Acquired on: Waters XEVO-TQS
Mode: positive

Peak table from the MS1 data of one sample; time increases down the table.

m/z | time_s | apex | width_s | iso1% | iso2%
199.191 | 85 | 2.6e6 | 67 | - | -
235.179 | 85 | 2.5e6 | 14 | - | -
84.818 | 85 | 2.4e6 | 27 | - | -
149.243 | 85 | 2.3e6 | 14 | - | -
223.076 | 85 | 2.2e6 | 33 | - | -
94.873 | 85 | 2.2e6 | 88 | - | -
224.101 | 87 | 5.7e6 | 35 | - | -
134.130 | 87 | 4.9e6 | 16 | - | -
134.258 | 87 | 4.7e6 | 22 | - | -
133.681 | 87 | 4.6e6 | 57 | - | -
133.745 | 87 | 4.5e6 | 24 | - | -
134.002 | 87 | 3.9e6 | 59 | - | -
134.194 | 87 | 3.9e6 | 53 | - | -
133.809 | 87 | 3.7e6 | 80 | - | -
133.553 | 87 | 3.2e6 | 12 | - | -
130.287 | 87 | 3.1e6 | 20 | - | -
156.095 | 87 | 3.0e6 | 16 | - | -
129.903 | 87 | 2.3e6 | 27 | - | -
121.898 | 87 | 2.2e6 | 12 | - | -
101.277 | 87 | 2.2e6 | 27 | - | -
224.165 | 89 | 6.5e6 | 88 | - | -
224.037 | 89 | 5.7e6 | 69 | - | -
133.617 | 89 | 3.2e6 | 45 | - | -
239.021 | 91 | 1.1e7 | 8 | - | -
238.957 | 91 | 9.5e6 | 6 | - | -
239.213 | 91 | 9.1e6 | 8 | - | -
239.085 | 91 | 8.9e6 | 10 | - | -
239.341 | 91 | 8.0e6 | 8 | - | -
239.277 | 91 | 7.9e6 | 12 | - | -
238.829 | 91 | 7.5e6 | 12 | - | -
239.149 | 91 | 7.2e6 | 8 | - | -
238.893 | 91 | 7.0e6 | 10 | - | -
238.765 | 91 | 5.0e6 | 12 | - | -
238.637 | 91 | 5.0e6 | 14 | - | -
239.405 | 91 | 4.6e6 | 24 | - | -
114.277 | 91 | 3.8e6 | 82 | - | -
113.701 | 91 | 3.6e6 | 55 | - | -
125.869 | 91 | 3.5e6 | 18 | - | -
114.341 | 91 | 3.5e6 | 47 | - | -
179.212 | 91 | 2.7e6 | 41 | - | -
149.051 | 91 | 2.6e6 | 18 | - | -
199.255 | 91 | 2.6e6 | 57 | - | -
138.869 | 91 | 2.4e6 | 20 | - | -
149.307 | 91 | 1.9e6 | 18 | - | -
283.139 | 93 | 8.2e6 | 20 | - | -
282.819 | 93 | 7.2e6 | 8 | - | -
282.883 | 93 | 7.2e6 | 16 | - | -
283.267 | 93 | 7.1e6 | 18 | - | -
283.331 | 93 | 6.1e6 | 12 | - | -
282.755 | 93 | 5.9e6 | 20 | - | -
283.395 | 93 | 5.8e6 | 16 | - | -
114.021 | 93 | 5.4e6 | 31 | - | -
282.691 | 93 | 5.2e6 | 16 | - | -
238.701 | 93 | 4.0e6 | 22 | - | -
133.873 | 93 | 4.0e6 | 39 | - | -
300.043 | 93 | 3.9e6 | 12 | - | -
133.938 | 93 | 3.7e6 | 37 | - | -
113.765 | 93 | 3.6e6 | 45 | - | -
195.413 | 93 | 3.5e6 | 35 | - | -
282.627 | 93 | 3.5e6 | 12 | - | -
113.317 | 93 | 2.9e6 | 49 | - | -
114.405 | 93 | 2.8e6 | 39 | - | -
223.589 | 93 | 2.6e6 | 39 | - | -
178.764 | 93 | 2.5e6 | 77 | - | -
182.222 | 93 | 2.4e6 | 35 | - | -
129.839 | 93 | 2.3e6 | 18 | - | -
157.824 | 93 | 2.0e6 | 18 | - | -
226.726 | 95 | 6.6e7 | 6 | - | -
227.495 | 95 | 6.3e7 | 6 | - | -
226.662 | 95 | 5.7e7 | 10 | - | -
227.559 | 95 | 4.0e7 | 6 | - | -
227.623 | 95 | 2.4e7 | 10 | - | -
227.943 | 95 | 1.8e7 | 8 | - | -
228.135 | 95 | 1.5e7 | 8 | - | -
228.007 | 95 | 1.4e7 | 6 | - | -
228.071 | 95 | 1.4e7 | 8 | - | -
227.751 | 95 | 1.3e7 | 10 | - | -
228.327 | 95 | 1.2e7 | 6 | - | -
283.203 | 95 | 9.0e6 | 16 | - | -
224.293 | 95 | 6.9e6 | 55 | - | -
283.459 | 95 | 6.7e6 | 16 | - | -
223.845 | 95 | 5.6e6 | 59 | - | -
224.357 | 95 | 5.0e6 | 57 | - | -
224.421 | 95 | 4.5e6 | 100 | - | -
113.829 | 95 | 3.8e6 | 59 | - | -
177.355 | 95 | 3.7e6 | 31 | - | -
299.787 | 95 | 2.9e6 | 8 | - | -
179.084 | 95 | 2.7e6 | 41 | - | -
100.829 | 95 | 2.4e6 | 59 | - | -
178.956 | 97 | 3.7e6 | 37 | - | -
101.661 | 97 | 3.6e6 | 20 | - | -
182.030 | 97 | 2.6e6 | 47 | - | -
179.276 | 97 | 2.3e6 | 18 | - | -
110.947 | 99 | 9.2e6 | 33 | - | -
111.139 | 99 | 5.8e6 | 49 | - | -
114.085 | 99 | 4.1e6 | 86 | - | -
128.750 | 99 | 3.0e6 | 33 | - | -
112.932 | 99 | 3.0e6 | 63 | - | -
142.775 | 99 | 2.2e6 | 16 | - | -
282.947 | 101 | 8.8e6 | 16 | - | -
